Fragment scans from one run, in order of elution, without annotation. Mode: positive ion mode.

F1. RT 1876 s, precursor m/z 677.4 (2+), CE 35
Tall, > 40 %: 1034.7 618.9 575.5 563.9
Medium, 10–40 %: 989.6 921.7 668.5 659.7 610.0 579.3

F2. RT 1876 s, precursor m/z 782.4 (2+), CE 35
Tall, > 40 %: 1250.7 1179.7 1050.6 922.5 667.6
Medium, 10–40 %: 1417.7 758.4 647.4 642.4 514.2

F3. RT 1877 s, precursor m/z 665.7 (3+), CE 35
Tall, > 40 %: 792.2 712.3
Medium, 10–40 %: 877.3 528.6
Short, ≤ 10 %: 783.4 654.0 585.2 555.1 395.1 367.3

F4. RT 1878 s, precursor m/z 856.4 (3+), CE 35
Tall, > 40 %: 838.7 837.7
Medium, 10–40 %: 1096.2 1087.3 996.2 839.7 821.7 820.8 797.1 795.7

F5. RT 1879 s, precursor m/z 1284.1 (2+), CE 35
Tall, > 40 %: 1707.9 1592.9 1262.9 860.5
Medium, 10–40 %: 1991.1 1690.9 1435.8 1096.2 1087.3 975.6

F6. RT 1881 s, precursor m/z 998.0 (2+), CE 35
Tall, > 40 %: 741.6
Medium, 10–40 %: 1422.9 1210.9 1095.8 1024.7 981.2 980.5 854.7 792.2 742.6

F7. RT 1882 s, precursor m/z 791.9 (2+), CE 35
Tall, > 40 %: 741.6
Medium, 10–40 %: 1095.8 1024.7 953.8 854.7 774.4 742.6 712.3 663.6 606.1

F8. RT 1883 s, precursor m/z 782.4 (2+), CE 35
Tall, > 40 %: 1250.7 1179.7 1050.6 922.6 667.5
Medium, 10–40 %: 1417.7 757.5 647.4 642.4 514.3

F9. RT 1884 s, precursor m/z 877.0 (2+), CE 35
Tall, > 40 %: 741.6
Medium, 10–40 %: 1423.0 1095.8 1024.8 1012.5 953.7 854.7 792.3 742.6 712.3

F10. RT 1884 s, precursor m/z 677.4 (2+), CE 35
Tall, > 40 %: 1034.7 921.6 619.0 610.0 575.4 563.9
Medium, 10–40 %: 989.6 668.5 659.6 579.3

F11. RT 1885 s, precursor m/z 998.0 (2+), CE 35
Tall, > 40 %: 741.6
Medium, 10–40 %: 1422.9 1210.9 1095.8 1024.7 980.9 953.7 854.7 792.2 742.6

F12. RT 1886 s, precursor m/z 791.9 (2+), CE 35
Tall, > 40 %: 854.7 741.6
Medium, 10–40 %: 1095.8 1024.8 953.8 775.2 774.4 742.6 663.5 606.1

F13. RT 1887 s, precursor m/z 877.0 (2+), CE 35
Tall, > 40 %: 741.6
Medium, 10–40 %: 1423.0 1095.8 1024.8 1012.5 953.8 854.7 792.2 742.5 712.2

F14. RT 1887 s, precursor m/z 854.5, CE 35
Tall, > 40 %: 837.7 836.7
Medium, 10–40 %: 820.7 819.8 794.6 680.5
Short, ≤ 10 %: 777.6 698.5 681.5 644.5

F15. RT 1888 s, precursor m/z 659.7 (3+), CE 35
Tall, > 40 %: 792.0 741.6 712.1
Medium, 10–40 %: 792.8 641.3 631.2 555.4 528.4 489.4 401.3

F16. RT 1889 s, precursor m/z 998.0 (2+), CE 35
Tall, > 40 %: 980.8 741.6
Medium, 10–40 %: 1422.9 1210.9 1123.4 1095.8 1024.7 953.7 854.7 742.6

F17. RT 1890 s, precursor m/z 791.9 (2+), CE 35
Tall, > 40 %: 854.7 741.6
Medium, 10–40 %: 1095.8 1024.7 953.7 775.2 774.3 742.6 606.1 548.6

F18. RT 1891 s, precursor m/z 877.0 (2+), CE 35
Tall, > 40 %: 741.5
Medium, 10–40 %: 1422.9 1095.9 1012.5 953.7 854.6 792.0 742.6 712.6 711.9

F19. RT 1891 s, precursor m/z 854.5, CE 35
Tall, > 40 %: 837.6 836.7
Medium, 10–40 %: 820.6 819.7 794.5 680.5
Short, ≤ 10 %: 698.5 681.5 644.6 531.4

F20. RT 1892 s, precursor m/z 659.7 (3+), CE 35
Tall, > 40 %: 792.2 712.2
Short, ≤ 10 %: 864.1 848.7 783.7 741.7 537.2 512.9 371.5 367.2

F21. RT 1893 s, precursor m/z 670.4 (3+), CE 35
Tall, > 40 %: 799.0 712.0
Medium, 10–40 %: 884.3 799.7 533.2
Short, ≤ 10 %: 712.6 658.6 464.1 395.0 367.3

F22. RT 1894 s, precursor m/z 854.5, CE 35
Tall, > 40 %: 837.7 836.7
Medium, 10–40 %: 820.6 819.7 794.6 680.4
Short, ≤ 10 %: 777.6 698.6 681.5 531.5

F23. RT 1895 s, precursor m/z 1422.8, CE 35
Tall, > 40 %: 1210.9 1095.8
Medium, 10–40 %: 1405.9 1404.8 1193.9 1078.9
Short, ≤ 10 %: 1388.9 1387.9 724.6 681.6

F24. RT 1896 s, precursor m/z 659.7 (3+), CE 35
Tall, > 40 %: 792.0 712.0 641.2
Medium, 10–40 %: 783.7 741.7 712.7 650.6 642.5 489.2 401.3

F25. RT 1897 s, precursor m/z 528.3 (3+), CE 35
Tall, > 40 %: 741.6 513.1 371.4
Medium, 10–40 %: 729.3 712.3 711.3 664.1 663.5 548.7 428.0

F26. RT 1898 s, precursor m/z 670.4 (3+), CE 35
Tall, > 40 %: 799.3 712.2
Medium, 10–40 %: 884.3 533.2
Short, ≤ 10 %: 855.9 658.7 589.9 464.3 395.2 367.2

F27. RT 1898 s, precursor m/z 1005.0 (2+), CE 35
Tall, > 40 %: 741.6
Medium, 10–40 %: 1422.9 1210.9 1095.8 988.2 987.5 884.3 854.7 799.3 742.6

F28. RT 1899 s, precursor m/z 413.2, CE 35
Tall, > 40 %: 395.3 394.5
Medium, 10–40 %: 403.5 396.3 385.3 367.2 348.1 300.2 298.5 282.2

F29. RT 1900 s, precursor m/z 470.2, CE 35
Tall, > 40 %: 452.3 328.1
Medium, 10–40 %: 442.3 424.2 381.3 337.0 309.1 258.1 213.1
Short, ≤ 10 %: 353.1

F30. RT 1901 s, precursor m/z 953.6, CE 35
Tall, > 40 %: 936.8 724.5
Medium, 10–40 %: 935.9 919.8 741.5 707.5 681.5 664.5 567.4
Short, ≤ 10 %: 918.9

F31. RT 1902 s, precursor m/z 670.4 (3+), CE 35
Tall, > 40 %: 799.2
Medium, 10–40 %: 884.4 712.7 712.0 533.2
Short, ≤ 10 %: 658.7 589.9 569.2 395.1 367.2

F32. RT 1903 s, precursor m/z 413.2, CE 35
Tall, > 40 %: 395.2 394.6 385.4 367.2
Medium, 10–40 %: 403.9 396.2 348.1 300.0 282.1 189.2

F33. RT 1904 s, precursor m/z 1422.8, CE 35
Tall, > 40 %: 1210.9 1095.8
Medium, 10–40 %: 1405.8 1404.9 1193.9 1078.8
Short, ≤ 10 %: 1388.9 1387.9 741.6 724.5

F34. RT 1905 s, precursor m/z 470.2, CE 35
Tall, > 40 %: 452.2 328.2
Medium, 10–40 %: 442.2 424.3 381.2 337.0 309.1 258.0 213.1
Short, ≤ 10 %: 355.2

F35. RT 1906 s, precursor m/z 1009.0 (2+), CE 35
Tall, > 40 %: 1095.9 991.9
Medium, 10–40 %: 1210.9 1096.8 991.1 944.9 922.5 904.5 807.5 789.4

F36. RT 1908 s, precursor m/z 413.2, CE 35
Tall, > 40 %: 395.3 394.5
Medium, 10–40 %: 403.4 396.2 385.5 384.8 367.2 348.2 299.9 298.7

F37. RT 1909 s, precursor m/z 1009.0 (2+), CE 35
Tall, > 40 %: 1095.8 991.5
Medium, 10–40 %: 1210.9 1096.8 992.3 944.9 922.5 904.4 807.5 789.5

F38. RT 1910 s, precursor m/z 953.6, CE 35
Tall, > 40 %: 936.8 724.5
Medium, 10–40 %: 935.9 919.8 741.6 707.5 681.5 664.5 567.5
Short, ≤ 10 %: 690.5

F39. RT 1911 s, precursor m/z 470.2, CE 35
Tall, > 40 %: 452.2 328.2
Medium, 10–40 %: 442.4 424.3 381.3 337.1 309.1 258.1 213.1
Short, ≤ 10 %: 355.1

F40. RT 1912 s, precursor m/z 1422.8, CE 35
Tall, > 40 %: 1210.8 1095.8
Medium, 10–40 %: 1406.1 1405.1 1193.9 1078.8
Short, ≤ 10 %: 1388.9 1388.0 1362.9 741.5

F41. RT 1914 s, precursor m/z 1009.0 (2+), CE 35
Tall, > 40 %: 1095.8 991.5
Medium, 10–40 %: 1210.9 1096.9 992.3 944.9 922.5 904.5 807.5 789.5

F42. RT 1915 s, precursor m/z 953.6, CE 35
Tall, > 40 %: 936.7
Medium, 10–40 %: 935.9 919.8 741.6 724.7 707.5 681.5
Short, ≤ 10 %: 918.9 664.6 567.5

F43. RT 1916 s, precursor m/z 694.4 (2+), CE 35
Tall, > 40 %: 1012.7
Medium, 10–40 %: 681.7 680.9 676.5 376.2
Short, ≤ 10 %: 834.9 802.5 671.6 593.9 560.5

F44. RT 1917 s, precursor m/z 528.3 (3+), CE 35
Tall, > 40 %: 741.6 712.3 663.8 513.1 371.4
Medium, 10–40 %: 742.6 729.3 711.4 606.1 548.7

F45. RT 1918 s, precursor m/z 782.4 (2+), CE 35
Tall, > 40 %: 1250.7 1179.6 1050.6 922.5 667.5
Medium, 10–40 %: 764.4 757.6 725.0 647.5 642.4

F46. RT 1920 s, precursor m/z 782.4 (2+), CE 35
Tall, > 40 %: 1250.7 1179.6 1050.5 922.6
Medium, 10–40 %: 1417.8 1033.5 764.5 724.9 667.5 642.4

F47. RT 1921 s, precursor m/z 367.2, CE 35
Tall, > 40 %: 349.2 143.1
Medium, 10–40 %: 281.9 254.0
Short, ≤ 10 %: 350.2 338.3 321.4 299.2 293.2 225.1

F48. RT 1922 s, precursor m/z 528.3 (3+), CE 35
Tall, > 40 %: 741.5 712.3 663.7 513.1 371.4
Medium, 10–40 %: 742.5 729.4 711.3 548.7 428.0

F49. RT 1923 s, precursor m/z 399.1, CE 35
Tall, > 40 %: 371.1 328.1
Medium, 10–40 %: 381.2 353.1 284.1 213.0
Short, ≤ 10 %: 380.3 312.2 302.0 266.1

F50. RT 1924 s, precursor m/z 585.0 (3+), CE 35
Tall, > 40 %: 792.0 712.0 528.4
Medium, 10–40 %: 567.4
Short, ≤ 10 %: 792.7 712.6 568.4 566.4 541.2 331.2

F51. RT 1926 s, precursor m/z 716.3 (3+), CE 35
Tall, > 40 %: 868.0 635.9
Medium, 10–40 %: 953.4 868.7 859.7 741.6 704.7 579.1
Short, ≤ 10 %: 689.3 606.1

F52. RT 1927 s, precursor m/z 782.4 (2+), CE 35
Tall, > 40 %: 1250.7 1179.8 1050.6 922.6 764.5 763.5 667.5
Medium, 10–40 %: 1175.5 765.3 647.5

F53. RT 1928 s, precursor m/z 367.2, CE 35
Tall, > 40 %: 349.2 143.1
Medium, 10–40 %: 299.1 282.1 254.0 225.1
Short, ≤ 10 %: 350.3 339.3 338.4 322.2

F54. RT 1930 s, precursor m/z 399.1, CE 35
Tall, > 40 %: 371.2 328.1 213.0
Medium, 10–40 %: 381.2 353.2 327.4 302.0 284.3
Short, ≤ 10 %: 312.1 266.1

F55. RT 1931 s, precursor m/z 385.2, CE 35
Tall, > 40 %: 367.3 311.1
Medium, 10–40 %: 368.3 366.6 300.1 283.2 243.2 143.1
Short, ≤ 10 %: 349.2 253.4

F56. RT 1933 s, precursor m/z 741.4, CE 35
Tall, > 40 %: 724.6 723.8
Medium, 10–40 %: 707.6 706.8 681.5 664.6
Short, ≤ 10 %: 567.4 514.3 471.3 453.4

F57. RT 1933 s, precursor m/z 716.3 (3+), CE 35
Tall, > 40 %: 868.3
Medium, 10–40 %: 953.1 741.6 635.9
Short, ≤ 10 %: 960.9 953.7 859.4 704.7 579.3 395.1

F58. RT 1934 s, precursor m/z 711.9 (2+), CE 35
Tall, > 40 %: 741.6
Medium, 10–40 %: 953.7 854.7 742.7 682.4 606.1 569.4 470.2 328.2
Short, ≤ 10 %: 548.6

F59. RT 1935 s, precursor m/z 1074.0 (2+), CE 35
Tall, > 40 %: 1056.6 741.5
Medium, 10–40 %: 1423.0 1210.8 1095.8 1057.2 1055.7 953.1 854.7 742.6

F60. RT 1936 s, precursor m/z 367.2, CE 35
Tall, > 40 %: 349.3 143.0
Medium, 10–40 %: 348.7 225.0
Short, ≤ 10 %: 350.3 339.2 321.5 299.2 282.2 254.1

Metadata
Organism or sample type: Homo sapiens
Acquired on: Thermo LTQ XL
Treatment: exercise on treadmill
Fraction: gel slice J
Material: sweat
Method: gel loaded with 2ug_Protein
Sample: chromatography: Reversed phase; Easy-Spray PepMap 50µm x 150µm, 100Å, 2µm
Dataset: The in-gel proteomic characterization of exercise-induced sweat - (part III)
